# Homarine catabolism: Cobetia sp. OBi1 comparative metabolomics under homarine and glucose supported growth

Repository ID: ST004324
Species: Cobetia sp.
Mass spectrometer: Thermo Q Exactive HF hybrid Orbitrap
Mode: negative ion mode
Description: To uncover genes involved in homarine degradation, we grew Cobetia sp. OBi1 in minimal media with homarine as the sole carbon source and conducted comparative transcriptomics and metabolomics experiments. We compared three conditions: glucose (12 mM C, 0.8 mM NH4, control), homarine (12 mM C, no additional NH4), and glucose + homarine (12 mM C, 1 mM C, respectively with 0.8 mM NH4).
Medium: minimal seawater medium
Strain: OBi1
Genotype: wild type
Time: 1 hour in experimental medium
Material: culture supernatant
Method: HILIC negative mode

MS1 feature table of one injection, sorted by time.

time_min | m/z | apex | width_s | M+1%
19.50 | 137.054 | 6.7e4 | 7 | -
19.50 | 164.065 | 6.6e4 | 22 | -
19.51 | 186.078 | 3.7e5 | 7 | -
19.51 | 119.060 | 1.1e5 | 10 | -
19.51 | 127.014 | 8.5e4 | 19 | -
19.51 | 172.051 | 8.1e4 | 14 | -
19.51 | 135.038 | 7.5e4 | 19 | -
19.51 | 155.045 | 6.8e4 | 10 | -
19.51 | 147.056 | 6.8e4 | 17 | -
19.51 | 219.089 | 6.4e4 | 15 | -
19.54 | 212.132 | 8.3e4 | 8 | -
19.54 | 186.933 | 6.6e4 | 7 | -
19.56 | 165.041 | 7.3e4 | 13 | -
19.58 | 135.067 | 1.3e5 | 9 | -
19.58 | 293.176 | 8.8e4 | 11 | -
19.58 | 107.037 | 7.5e4 | 7 | -
19.59 | 111.936 | 7.4e4 | 29 | -
19.59 | 262.908 | 7.4e4 | 43 | -
19.61 | 256.891 | 6.6e4 | 7 | -
19.62 | 100.985 | 3.0e5 | 468 | -
19.62 | 117.018 | 1.2e5 | 6 | -
19.62 | 212.018 | 9.7e4 | 20 | -
19.62 | 115.029 | 9.3e4 | 13 | -
19.62 | 141.066 | 6.5e4 | 18 | -
19.64 | 198.023 | 7.2e4 | 7 | -
19.69 | 176.057 | 7.7e4 | 13 | -
19.70 | 90.009 | 4.5e5 | 7 | -
19.70 | 161.046 | 2.6e5 | 10 | -
19.70 | 216.089 | 2.3e5 | 6 | -
19.70 | 154.062 | 1.5e5 | 18 | -
19.70 | 172.007 | 1.4e5 | 33 | -
19.70 | 161.083 | 1.3e5 | 29 | -
19.70 | 183.067 | 1.2e5 | 13 | -
19.70 | 158.035 | 1.2e5 | 6 | -
19.70 | 162.078 | 1.0e5 | 6 | -
19.70 | 232.084 | 9.9e4 | 22 | -
19.70 | 162.030 | 9.2e4 | 22 | -
19.70 | 182.057 | 6.9e4 | 17 | -
19.72 | 84.027 | 9.8e4 | 45 | -
19.72 | 141.030 | 7.1e4 | 16 | -
19.72 | 314.887 | 6.7e4 | 25 | -
19.72 | 153.030 | 6.5e4 | 16 | -
19.73 | 87.008 | 2.9e5 | 221 | -
19.73 | 235.122 | 6.7e4 | 18 | -
19.75 | 199.170 | 9.8e4 | 4 | -
19.75 | 112.985 | 6.9e4 | 13 | -
19.75 | 123.030 | 6.4e4 | 9 | -
19.76 | 61.009 | 9.5e4 | 17 | -
19.78 | 110.043 | 1.7e5 | 16 | -
19.78 | 227.135 | 1.2e5 | 16 | -
19.78 | 155.036 | 7.1e4 | 7 | -
19.78 | 177.041 | 6.4e4 | 12 | -
19.78 | 154.947 | 6.3e4 | 28 | -
19.79 | 190.062 | 8.4e4 | 9 | -
19.79 | 166.957 | 8.2e4 | 28 | -
19.81 | 256.891 | 7.3e4 | 8 | -
19.83 | 128.034 | 9.2e4 | 58 | -
19.83 | 165.041 | 6.8e4 | 8 | -
19.84 | 107.043 | 5.0e5 | 5 | -
19.84 | 124.051 | 4.1e5 | 14 | -
19.84 | 152.046 | 2.6e5 | 15 | -
19.84 | 111.019 | 2.6e5 | 15 | -
19.84 | 190.073 | 2.2e5 | 8 | -
19.84 | 96.008 | 1.8e5 | 14 | -
19.84 | 174.067 | 1.7e5 | 8 | -
19.84 | 134.071 | 1.4e5 | 16 | -
19.84 | 147.030 | 1.2e5 | 21 | -
19.84 | 92.032 | 1.1e5 | 14 | -
19.84 | 159.030 | 1.0e5 | 5 | -
19.84 | 116.034 | 8.4e4 | 27 | -
19.84 | 176.082 | 8.0e4 | 5 | -
19.84 | 196.062 | 7.8e4 | 8 | -
19.84 | 241.085 | 7.5e4 | 6 | -
19.84 | 219.088 | 6.7e4 | 7 | -
19.84 | 158.072 | 6.3e4 | 7 | -
19.84 | 79.029 | 6.0e4 | 8 | -
19.84 | 137.054 | 6.0e4 | 8 | -
19.86 | 200.057 | 1.4e5 | 22 | -
19.86 | 135.067 | 1.3e5 | 8 | -
19.86 | 230.105 | 9.8e4 | 16 | -
19.86 | 168.041 | 9.6e4 | 17 | -
19.86 | 132.019 | 8.1e4 | 42 | -
19.86 | 159.011 | 7.9e4 | 44 | -
19.86 | 155.045 | 7.6e4 | 15 | -
19.86 | 259.074 | 7.1e4 | 23 | -
19.87 | 82.960 | 8.1e4 | 21 | -
19.87 | 238.949 | 7.0e4 | 18 | -
19.89 | 214.934 | 6.9e4 | 21 | -
19.90 | 144.975 | 7.3e4 | 21 | -
19.90 | 207.088 | 6.8e4 | 23 | -
19.92 | 71.013 | 1.3e5 | 44 | -
19.92 | 113.023 | 7.9e4 | 18 | -
19.92 | 154.971 | 6.3e4 | 21 | -
19.94 | 185.010 | 8.8e4 | 28 | -
19.94 | 235.122 | 8.2e4 | 6 | -
19.98 | 180.077 | 1.0e5 | 17 | -
20.01 | 61.001 | 3.6e5 | 63 | -
20.03 | 93.008 | 4.6e5 | 5 | -
20.03 | 187.062 | 3.3e5 | 8 | -
20.03 | 210.079 | 1.6e5 | 6 | -
